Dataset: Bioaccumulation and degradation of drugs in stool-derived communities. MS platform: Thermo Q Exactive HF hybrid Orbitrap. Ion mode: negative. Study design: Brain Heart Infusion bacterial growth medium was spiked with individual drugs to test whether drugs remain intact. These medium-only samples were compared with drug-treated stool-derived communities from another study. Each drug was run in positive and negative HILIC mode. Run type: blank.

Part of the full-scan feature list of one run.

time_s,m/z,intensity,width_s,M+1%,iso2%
103,307.856,2.7e4,10,-,-
103,295.041,2.5e4,2,-,-
103,349.031,2.3e4,3,-,-
103,109.010,6.4e4,11,-,-
103,334.864,3.3e4,32,-,-
103,91.019,7.6e4,2,-,-
103,351.045,3.5e4,24,-,-
103,171.102,3.2e4,19,-,-
103,174.964,3.1e4,2,-,-
103,395.016,2.9e4,3,-,-
103,273.891,2.9e4,2,-,-
103,162.998,2.9e4,3,-,-
103,157.086,2.8e4,12,-,-
103,357.018,2.6e4,1,-,-
104,192.023,4.5e4,71,-,-
104,190.974,4.3e4,4,-,-
104,144.045,4.0e4,22,-,-
104,338.859,4.0e4,36,-,-
104,110.024,3.1e4,30,-,-
104,404.846,2.3e4,4,-,-
104,191.928,5.4e4,14,-,-
104,315.010,3.4e4,31,-,-
104,263.035,2.7e4,5,-,-
104,393.019,2.5e4,2,-,-
104,161.842,3.1e4,2,-,-
104,109.029,3.0e4,4,-,-
104,214.071,2.9e4,4,-,-
104,199.022,2.1e4,3,-,-
104,233.970,4.4e4,7,-,-
104,126.904,3.0e4,19,-,-
104,185.002,3.0e4,1,-,-
104,312.095,2.9e4,5,-,-
104,403.832,2.9e4,12,-,-
104,164.996,2.4e4,3,-,-
104,375.028,2.1e4,3,-,-
104,123.019,2.0e4,3,-,-
105,180.066,5.5e4,43,-,-
105,112.992,3.8e4,3,-,-
105,251.059,3.6e4,18,-,-
105,265.148,3.0e4,10,-,-
105,435.028,2.8e4,9,-,-
105,98.955,2.4e4,7,-,-
105,112.989,8.0e4,5,-,-
105,90.988,6.8e4,4,-,-
105,142.978,5.0e4,23,-,-
105,105.016,3.8e4,17,-,-
105,127.051,3.4e4,8,-,-
105,178.904,2.9e4,2,-,-
105,173.118,2.6e4,2,-,-
105,449.044,2.2e4,3,-,-
105,240.925,4.3e4,17,-,-
105,65.014,3.8e4,30,-,-
105,134.014,3.5e4,22,-,-
105,188.984,3.3e4,6,-,-
105,196.921,3.2e4,35,-,-
105,80.974,3.1e4,16,-,-
105,133.991,2.7e4,8,-,-
105,88.987,2.2e4,3,-,-
105,128.009,6.0e4,3,-,-
105,109.010,6.0e4,3,-,-
105,271.002,3.3e4,15,-,-
105,453.019,2.6e4,3,-,-
105,298.879,2.4e4,4,-,-
105,192.993,2.0e4,3,-,-
106,184.993,4.2e4,11,-,-
106,115.070,4.1e4,2,-,-
106,136.040,3.6e4,31,-,-
106,61.009,3.2e4,9,-,-
106,199.097,3.0e4,21,-,-
106,233.004,2.8e4,5,-,-
106,368.999,2.2e4,4,-,-
106,112.963,2.2e5,3,-,-
106,335.862,2.3e4,5,-,-
106,291.028,2.3e4,2,-,-
107,482.789,2.8e4,3,-,-
107,325.031,2.7e4,4,-,-
107,417.019,2.6e4,8,-,-
107,265.011,2.6e4,2,-,-
107,459.048,2.5e4,5,-,-
107,295.041,2.5e4,1,-,-
107,433.049,2.1e4,2,-,-
107,298.918,4.3e4,6,-,-
107,241.033,4.0e4,7,-,-
107,253.075,3.0e4,6,-,-
107,329.026,2.7e4,3,-,-
107,318.976,9.3e4,7,-,-
107,321.872,3.4e4,18,-,-
107,275.906,4.9e4,33,-,-
107,225.061,3.4e4,38,-,-
107,238.915,3.3e4,3,-,-
107,439.023,2.5e4,2,-,-
107,433.013,2.1e4,3,-,-
107,336.859,2.0e5,40,-,-
107,238.913,4.7e4,17,-,-
107,137.991,3.7e4,19,-,-
107,198.954,3.5e4,16,-,-
107,207.139,3.0e4,8,-,-
107,139.986,2.7e4,4,-,-
107,437.024,2.7e4,4,-,-
107,265.031,2.7e4,9,-,-
107,151.039,2.7e4,10,-,-
107,308.947,2.7e4,2,-,-
107,61.988,2.0e4,2,-,-
107,108.045,2.0e4,2,-,-
108,109.010,4.1e4,6,-,-
108,393.019,2.4e4,6,-,-
108,269.022,2.3e4,1,-,-
108,250.145,2.3e4,3,-,-
108,281.005,3.2e4,4,-,-
108,88.008,2.9e4,11,-,-
108,477.038,2.5e4,2,-,-
108,165.000,2.3e4,4,-,-
108,238.870,2.3e4,1,-,-
108,107.012,2.1e4,2,-,-
108,308.864,3.9e4,29,-,-
108,365.007,2.6e4,2,-,-
108,329.006,2.6e4,16,-,-
108,283.002,2.6e4,5,-,-
108,399.046,2.3e4,5,-,-
108,256.921,2.3e4,4,-,-
108,429.020,2.5e4,11,-,-
108,199.002,2.4e4,5,-,-
109,242.907,4.4e4,39,-,-
109,124.954,3.4e4,6,-,-
109,88.987,2.2e4,4,-,-
109,246.955,2.1e4,2,-,-
109,203.160,1.7e5,3,-,-
109,137.024,8.0e4,5,-,-
109,285.126,4.5e4,4,-,-
109,431.016,3.1e4,4,-,-
109,454.829,2.6e4,4,-,-
109,459.047,2.5e4,3,-,-
109,112.003,2.3e4,7,-,-
109,136.894,2.3e4,4,-,-
109,210.884,3.0e4,11,-,-
109,91.000,2.7e4,2,-,-
110,289.937,2.9e4,9,-,-
110,267.874,2.5e4,5,-,-
110,116.920,2.1e4,1,-,-
110,187.061,7.0e4,9,-,-
110,150.915,3.0e4,31,-,-
110,334.997,2.8e4,3,-,-
110,342.836,2.2e4,4,-,-
110,145.007,2.2e4,3,-,-
110,319.022,2.7e4,2,-,-
110,113.007,2.1e5,7,-,-
110,91.018,7.9e4,14,-,-
110,128.009,6.6e4,6,-,-
110,295.021,2.7e4,4,-,-
110,407.034,2.4e4,3,-,-
110,367.021,2.3e4,2,-,-
110,126.030,2.3e4,4,-,-
110,267.026,2.3e4,3,-,-
110,262.002,2.1e4,3,-,-
110,185.006,2.1e4,3,-,-
110,95.012,2.0e4,2,-,-
110,159.102,2.0e4,7,-,-
111,377.044,2.4e4,7,-,-
111,84.990,2.4e4,3,-,-
111,244.960,2.9e4,7,-,-
111,307.021,2.6e4,4,-,-
111,233.936,2.5e4,20,-,-
111,417.019,2.5e4,4,-,-
111,337.861,2.5e4,4,-,-
111,305.006,2.4e4,3,-,-
111,105.018,2.3e4,4,-,-
111,124.983,2.1e4,3,-,-
111,357.000,2.0e4,3,-,-
111,207.918,1.9e5,39,-,-
111,190.881,4.5e4,8,-,-
111,187.042,3.4e4,4,-,-
111,223.000,3.1e4,11,-,-
112,112.962,1.8e5,3,-,-
112,260.970,5.1e4,6,-,-
112,411.029,2.4e4,4,-,-
112,225.016,2.3e4,3,-,-
112,137.024,7.6e4,2,-,-
112,319.021,2.5e4,2,-,-
112,425.026,2.2e4,2,-,-
112,207.051,3.4e4,16,-,-
112,253.075,2.5e4,2,-,-
112,122.032,2.5e4,8,-,-
112,296.999,2.5e4,4,-,-
112,379.040,2.3e4,6,-,-
112,139.998,2.3e4,5,-,-
112,263.035,2.3e4,5,-,-
113,347.017,2.8e4,2,-,-
113,317.043,2.7e4,7,-,-
113,275.039,2.5e4,3,-,-
113,201.124,2.0e4,5,-,-
113,250.942,2.8e4,4,-,-
113,164.956,2.6e4,2,-,-
113,112.992,2.4e4,2,-,-
113,433.032,2.0e4,3,-,-
113,162.048,7.4e4,6,-,-
113,99.044,5.8e4,5,-,-
113,164.035,3.0e4,9,-,-
113,233.004,2.5e4,3,-,-
113,404.846,2.2e4,2,-,-
113,488.767,2.1e4,2,-,-
